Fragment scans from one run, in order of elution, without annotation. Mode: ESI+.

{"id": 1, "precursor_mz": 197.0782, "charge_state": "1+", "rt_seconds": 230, "moz": [84.958, 90.052, 119.059, 119.103, 122.970, 132.980, 136.074, 181.169, 197.079], "intensity": [367, 87, 875, 41, 523, 50, 1000, 52, 611]}

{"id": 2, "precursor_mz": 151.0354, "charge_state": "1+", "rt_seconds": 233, "moz": [66.020, 66.035, 67.934, 67.960, 68.015, 68.982, 69.028, 69.943, 110.005, 127.846], "intensity": [77, 25, 109, 10, 123, 1000, 48, 22, 20, 15]}

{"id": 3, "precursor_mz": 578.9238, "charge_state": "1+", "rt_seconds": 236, "moz": [136.065, 164.054, 231.076, 358.957, 374.121, 448.231, 499.718, 502.900, 524.842, 544.818], "intensity": [757, 387, 1000, 184, 349, 157, 447, 220, 502, 290]}

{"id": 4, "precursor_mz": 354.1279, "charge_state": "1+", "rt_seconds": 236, "moz": [70.027, 95.061, 109.910, 136.060, 179.032, 182.078, 190.098, 268.897, 272.099, 328.887], "intensity": [1000, 861, 252, 921, 159, 712, 503, 260, 366, 151]}

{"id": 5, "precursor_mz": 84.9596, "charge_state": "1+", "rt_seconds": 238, "moz": [68.942, 68.976, 70.063, 70.100, 70.939, 84.958], "intensity": [1000, 63, 759, 52, 306, 501]}

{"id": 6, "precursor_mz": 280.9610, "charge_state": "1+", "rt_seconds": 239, "moz": [135.054, 136.059, 144.938, 176.790, 178.074, 196.913, 213.943, 214.857, 232.868, 245.873], "intensity": [306, 929, 593, 236, 670, 318, 204, 325, 542, 1000]}

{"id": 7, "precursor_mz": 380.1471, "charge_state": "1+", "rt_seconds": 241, "moz": [85.047, 105.035, 138.059, 187.998, 234.079, 251.992, 258.836, 282.089, 311.793, 311.827], "intensity": [285, 1000, 622, 766, 977, 616, 532, 476, 707, 606]}

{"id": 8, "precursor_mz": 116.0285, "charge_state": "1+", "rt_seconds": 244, "moz": [63.949, 70.064, 70.101, 74.931, 75.002, 81.062, 90.902, 100.953, 102.927, 102.944], "intensity": [42, 1000, 41, 644, 606, 129, 682, 361, 431, 100]}

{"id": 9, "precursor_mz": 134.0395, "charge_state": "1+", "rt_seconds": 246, "moz": [60.985, 75.001, 75.018, 79.053, 88.011, 92.902, 92.992, 102.012, 102.039, 118.918], "intensity": [309, 303, 62, 548, 117, 503, 408, 1000, 72, 255]}

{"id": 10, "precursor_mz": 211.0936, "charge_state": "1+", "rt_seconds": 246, "moz": [95.060, 114.008, 114.079, 122.022, 122.969, 136.928, 136.972, 154.971, 170.995, 171.020], "intensity": [293, 194, 202, 108, 711, 1000, 54, 222, 437, 78]}

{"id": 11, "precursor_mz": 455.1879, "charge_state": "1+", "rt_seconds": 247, "moz": [133.087, 229.197, 286.882, 331.922, 362.780, 384.267, 387.748, 387.814, 396.727, 455.186], "intensity": [110, 80, 81, 218, 253, 259, 745, 62, 344, 1000]}

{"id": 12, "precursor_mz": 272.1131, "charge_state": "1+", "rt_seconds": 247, "moz": [73.028, 96.915, 170.862, 214.860, 215.086, 216.876, 231.844, 232.868, 234.854, 238.939], "intensity": [612, 484, 812, 397, 546, 1000, 981, 400, 356, 559]}

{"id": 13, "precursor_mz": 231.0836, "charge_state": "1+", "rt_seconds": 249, "moz": [74.058, 82.048, 86.093, 106.870, 138.866, 156.887, 157.893, 173.929, 182.934, 192.057], "intensity": [756, 190, 621, 302, 277, 1000, 284, 373, 371, 168]}

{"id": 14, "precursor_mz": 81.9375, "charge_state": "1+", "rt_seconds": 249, "moz": [65.966, 66.007, 72.936, 81.936], "intensity": [1000, 68, 327, 515]}

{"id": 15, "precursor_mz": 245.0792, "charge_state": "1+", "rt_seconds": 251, "moz": [69.034, 84.958, 98.065, 98.086, 98.108, 130.887, 136.060, 136.107, 142.105, 186.111], "intensity": [148, 548, 1000, 102, 48, 380, 583, 37, 203, 387]}

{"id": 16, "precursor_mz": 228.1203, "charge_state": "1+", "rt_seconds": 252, "moz": [72.938, 85.079, 151.059, 156.888, 156.914, 183.066, 187.057, 187.104], "intensity": [316, 147, 65, 841, 103, 105, 1000, 98]}

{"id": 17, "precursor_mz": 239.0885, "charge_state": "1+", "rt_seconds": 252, "moz": [93.973, 139.961, 139.990, 153.050, 195.111, 220.916, 220.977, 235.027, 235.044], "intensity": [286, 611, 82, 115, 800, 1000, 73, 109, 31]}

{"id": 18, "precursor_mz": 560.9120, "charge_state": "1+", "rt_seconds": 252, "moz": [136.059, 354.686, 397.236, 429.876, 479.883, 485.003, 490.672, 508.000, 521.704, 545.677], "intensity": [1000, 396, 130, 291, 417, 248, 469, 106, 151, 183]}

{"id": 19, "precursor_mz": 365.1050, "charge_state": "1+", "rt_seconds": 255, "moz": [90.115, 136.058, 145.093, 149.916, 152.056, 165.137, 203.046, 225.010, 225.097, 288.837], "intensity": [45, 206, 61, 551, 557, 76, 224, 1000, 28, 192]}

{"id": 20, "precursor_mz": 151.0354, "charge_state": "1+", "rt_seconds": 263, "moz": [66.018, 66.982, 68.982, 69.016, 70.979, 71.018, 104.961, 107.073, 107.101, 110.005], "intensity": [226, 129, 1000, 36, 224, 11, 92, 198, 14, 125]}

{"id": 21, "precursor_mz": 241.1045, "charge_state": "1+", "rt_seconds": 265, "moz": [74.932, 74.960, 148.949, 187.859, 187.915, 187.952, 200.855, 225.936, 226.007], "intensity": [355, 44, 345, 1000, 70, 31, 300, 467, 54]}

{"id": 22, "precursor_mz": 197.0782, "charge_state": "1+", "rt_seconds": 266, "moz": [72.961, 84.956, 86.007, 88.953, 97.030, 117.930, 120.951, 138.918, 139.974, 156.980], "intensity": [167, 561, 92, 1000, 815, 559, 276, 600, 184, 553]}

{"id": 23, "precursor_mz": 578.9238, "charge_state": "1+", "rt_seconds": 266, "moz": [136.063, 366.914, 378.901, 391.772, 403.251, 464.291, 474.868, 475.879, 500.320, 560.921], "intensity": [1000, 408, 532, 355, 206, 529, 263, 318, 636, 115]}

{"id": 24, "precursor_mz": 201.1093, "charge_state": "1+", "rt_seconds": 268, "moz": [62.059, 70.064, 102.091, 110.058, 112.110, 122.966, 126.920, 144.902, 157.893, 188.888], "intensity": [239, 171, 1000, 258, 125, 219, 140, 140, 153, 193]}

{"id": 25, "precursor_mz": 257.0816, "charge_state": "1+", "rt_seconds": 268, "moz": [102.109, 139.981, 141.004, 142.946, 152.058, 152.104, 198.932, 198.959, 199.013], "intensity": [238, 40, 108, 404, 1000, 95, 439, 128, 40]}

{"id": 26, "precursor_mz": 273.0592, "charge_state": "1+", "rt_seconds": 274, "moz": [106.892, 130.994, 131.031, 137.058, 159.029, 199.861, 213.869, 215.200, 244.853, 245.080], "intensity": [48, 420, 30, 82, 1000, 270, 181, 40, 147, 110]}

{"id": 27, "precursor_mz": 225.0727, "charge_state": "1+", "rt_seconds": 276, "moz": [121.040, 121.063, 144.914, 152.031, 159.972, 163.150, 180.112, 180.902, 191.147, 198.851], "intensity": [696, 140, 1000, 306, 189, 283, 98, 850, 155, 296]}

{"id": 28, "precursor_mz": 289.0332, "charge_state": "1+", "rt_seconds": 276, "moz": [84.957, 90.975, 98.031, 111.078, 170.911, 191.015, 212.843, 245.306, 256.866, 279.802], "intensity": [894, 500, 314, 609, 527, 310, 229, 1000, 584, 179]}

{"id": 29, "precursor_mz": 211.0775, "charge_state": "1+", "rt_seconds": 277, "moz": [72.936, 85.996, 89.059, 138.962, 152.979, 153.002], "intensity": [841, 34, 152, 1000, 337, 79]}

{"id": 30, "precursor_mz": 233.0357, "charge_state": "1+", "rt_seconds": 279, "moz": [69.031, 84.958, 86.031, 100.991, 113.967, 120.926, 161.905, 193.929, 198.931, 203.857], "intensity": [406, 439, 1000, 417, 908, 242, 186, 463, 811, 328]}

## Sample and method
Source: Homo sapiens
Mass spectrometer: 6540 Q-TOF LC/MS
Time: 16 h
Treatment: anti-CD3/CD28 antibodies
Material: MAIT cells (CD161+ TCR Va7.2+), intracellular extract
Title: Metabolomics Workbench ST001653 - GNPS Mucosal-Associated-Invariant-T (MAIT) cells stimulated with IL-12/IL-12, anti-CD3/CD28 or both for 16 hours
